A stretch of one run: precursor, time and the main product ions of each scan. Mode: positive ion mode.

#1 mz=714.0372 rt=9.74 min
101.0956 22
115.1126 82
117.0910 42
173.1528 100
173.1805 13
175.1325 18
185.1328 23
193.8808 14
214.1543 57
231.1953 47
233.1739 18
243.1730 29
267.1508 15
269.7206 16
272.1969 47
289.2380 15
293.1967 14
298.7380 13
327.7567 19
330.2458 18
369.2667 20
427.3030 22
429.2795 31
446.3214 14
487.3203 21
710.5134 17
710.9954 33
712.4786 38

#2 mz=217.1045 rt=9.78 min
80.9463 14
80.9704 7
82.9467 12
87.0469 14
90.9745 16
120.9930 11
132.9920 16
148.9334 15
148.9821 14
150.1125 12
173.0795 21
174.1063 17
175.0968 12
177.1601 11
191.1276 13
213.0986 18
217.1057 100

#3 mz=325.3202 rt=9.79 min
76.9532 41
90.9781 41
97.0990 50
111.1169 38
127.0885 44
130.9729 52
155.0536 36
155.1155 35
158.9615 82
158.9798 48
160.0873 40
163.0643 54
172.0974 43
184.9824 40
217.1636 56
226.2186 44
244.8771 34
249.1454 50
253.2228 40
255.1405 49
279.0991 39
280.1397 37
280.9589 53
283.8891 37
285.9026 40
311.1733 41
323.1711 38
325.3199 100

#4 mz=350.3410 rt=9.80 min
90.9764 20
93.0686 12
101.0568 11
123.1147 11
137.1277 12
146.0575 10
154.1290 10
173.8230 9
176.1664 14
181.0875 9
195.1227 18
207.0729 7
207.0929 13
216.9252 15
217.0797 12
221.7848 8
226.9517 9
235.1777 10
264.1099 12
267.1234 11
284.0397 7
289.8695 13
306.1607 10
333.2865 8
333.3173 26
347.9965 8
348.1709 7
350.3432 100

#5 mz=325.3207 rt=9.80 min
97.1029 31
101.0728 26
132.9874 18
150.0685 23
158.9642 42
185.1662 15
198.0721 16
254.1568 16
258.9015 21
263.1576 29
264.1487 14
267.1689 27
267.2631 23
269.1646 24
282.3200 26
283.1223 25
285.2036 17
286.1815 18
306.1781 10
308.2969 18
323.1853 21
323.3051 30
325.3219 100

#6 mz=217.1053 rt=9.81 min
80.9440 53
90.9776 30
101.0568 27
158.0787 22
158.9622 22
160.0897 32
175.0861 22
177.1045 15
187.0186 24
195.1894 5
201.1112 19
217.1056 100

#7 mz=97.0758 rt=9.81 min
97.0147 25
97.0402 10
97.0539 29
97.0776 100

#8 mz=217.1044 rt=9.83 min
80.9471 41
82.9431 22
90.9783 9
123.1545 12
133.9752 18
145.1125 10
148.9358 11
156.9508 14
158.0808 12
161.0749 11
162.0858 12
165.1273 9
172.9984 1
173.1072 14
174.1038 10
175.1061 15
176.1191 13
178.1008 9
178.1194 9
191.0919 11
200.0892 11
201.0719 13
217.1058 100

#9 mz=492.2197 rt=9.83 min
90.9745 12
155.0635 10
158.9639 14
172.0973 24
175.0310 10
175.1468 10
183.2074 24
184.8851 13
190.1065 14
196.8653 10
201.9609 10
218.9205 11
221.0010 10
226.9560 22
254.0945 26
256.0624 10
261.1085 100
261.1491 15
262.1075 16
263.1223 11
263.8775 12
273.1064 10
278.0671 13
285.1233 11
305.1390 13
356.1141 12
365.1460 11
427.2483 10

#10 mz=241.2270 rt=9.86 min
80.9526 8
87.0450 26
143.1647 15
158.0787 35
160.0420 6
164.0815 14
170.0846 17
172.0963 49
173.1025 39
180.0617 11
182.1031 25
184.0885 20
186.2235 21
196.1295 17
198.2233 17
199.0864 17
200.1173 14
202.1305 18
202.1983 7
213.1363 15
241.2292 100

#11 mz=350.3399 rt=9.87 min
93.0687 8
97.1036 11
100.0739 9
111.1149 11
121.0827 10
132.9829 9
148.9771 10
151.0974 9
163.0720 10
172.0975 13
175.0363 10
179.0494 9
206.1443 8
210.2206 8
224.0797 10
225.1971 8
227.1982 8
231.1403 9
255.0581 8
267.1626 9
268.2752 9
278.1467 9
284.1640 9
304.0218 10
344.9512 11
348.2518 9
348.3864 8
350.3428 100

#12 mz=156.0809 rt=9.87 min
111.0918 14
114.1002 6
129.8830 12
138.0771 13
154.0649 8
156.0805 100

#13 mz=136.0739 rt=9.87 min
94.0610 24
96.0693 23
136.0772 100

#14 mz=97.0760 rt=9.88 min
96.0495 14
97.0761 100

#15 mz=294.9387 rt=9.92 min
90.9775 29
103.0694 20
158.1012 15
158.9635 92
161.1784 12
174.1142 15
184.0803 20
188.0806 16
201.1085 21
214.0341 26
224.0930 15
226.1199 21
226.9505 100
227.9539 20
230.1287 16
238.0342 11
238.2122 15
251.1170 11
253.1469 18
255.1278 18
256.0687 17
256.1005 15
266.2793 28
270.0103 19
272.0527 16
277.1528 17
278.1533 11
293.1692 20

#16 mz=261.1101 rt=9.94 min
86.9097 4
126.1020 6
149.0547 6
158.9673 2
162.1035 5
173.1240 7
188.0807 5
199.8474 8
203.1380 4
215.1322 4
219.1370 4
224.1034 3
242.8466 5
245.1385 5
248.1391 5
259.2153 5
261.1118 100

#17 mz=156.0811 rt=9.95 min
86.8967 5
97.0775 2
98.1047 8
107.0266 3
115.0963 7
126.0529 8
154.0699 7
156.0805 100

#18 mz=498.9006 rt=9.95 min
90.9752 33
116.0431 7
158.9673 26
177.1099 8
185.0717 9
205.0240 13
221.1252 13
226.9511 100
226.9908 9
233.0849 8
245.0109 7
261.1047 13
268.1170 8
269.2697 10
293.1693 7
294.9359 9
298.9093 8
298.9712 9
299.1947 8
337.1035 10
362.9238 28
363.9305 9
365.1414 11
367.4016 7
429.3056 9
430.9095 8
476.4095 10
496.4090 9

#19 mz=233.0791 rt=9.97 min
84.9616 20
87.0414 8
103.0352 25
109.0769 13
121.9595 14
125.0906 16
150.8810 5
152.0874 17
155.9711 11
158.1939 16
167.9730 12
172.0958 26
173.1033 21
176.0902 12
188.0891 14
193.0181 14
209.0061 12
214.0141 11
215.8884 31
217.1082 13
218.0907 11
228.8881 12
231.1405 14
233.0771 100

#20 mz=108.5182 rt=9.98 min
76.9985 35
77.8788 6
85.9394 9
86.0077 33
87.0050 87
89.0094 32
89.8762 7
91.9959 31
98.0139 100
100.9451 24
100.9651 21
101.0090 21
103.0999 18
105.9722 14
106.0164 30

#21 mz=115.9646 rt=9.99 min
74.9349 7
74.9624 6
91.9463 8
92.9472 8
95.9487 5
97.9568 6
98.9574 11
99.0267 3
102.9425 9
108.0659 5
109.9612 6
110.9537 7
113.9632 18
114.1046 10
115.9638 100

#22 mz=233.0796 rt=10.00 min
105.9599 21
109.1018 13
117.9594 14
123.9680 28
154.9920 15
157.9940 17
158.9250 12
160.9902 16
172.0958 17
173.1015 13
174.1145 18
175.1024 25
175.9136 14
177.0070 15
178.9964 15
179.0629 16
186.9294 20
196.9939 14
204.9133 18
209.0682 21
209.9594 13
210.9682 21
213.0786 16
214.9194 14
216.1252 19
218.0674 14
228.9634 14
233.0810 100

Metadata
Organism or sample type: Homo sapiens
MS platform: maXis (Bruker Daltonics maXis series)
Preparation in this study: Stool swab extraction in 96-well plates; C18 reversed-phase LC-MS/MS, positive mode, maXis QTOF.
Material: human stool
Title: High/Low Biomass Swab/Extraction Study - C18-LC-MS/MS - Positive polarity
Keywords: HighBiomass, LowBiomass
Accession: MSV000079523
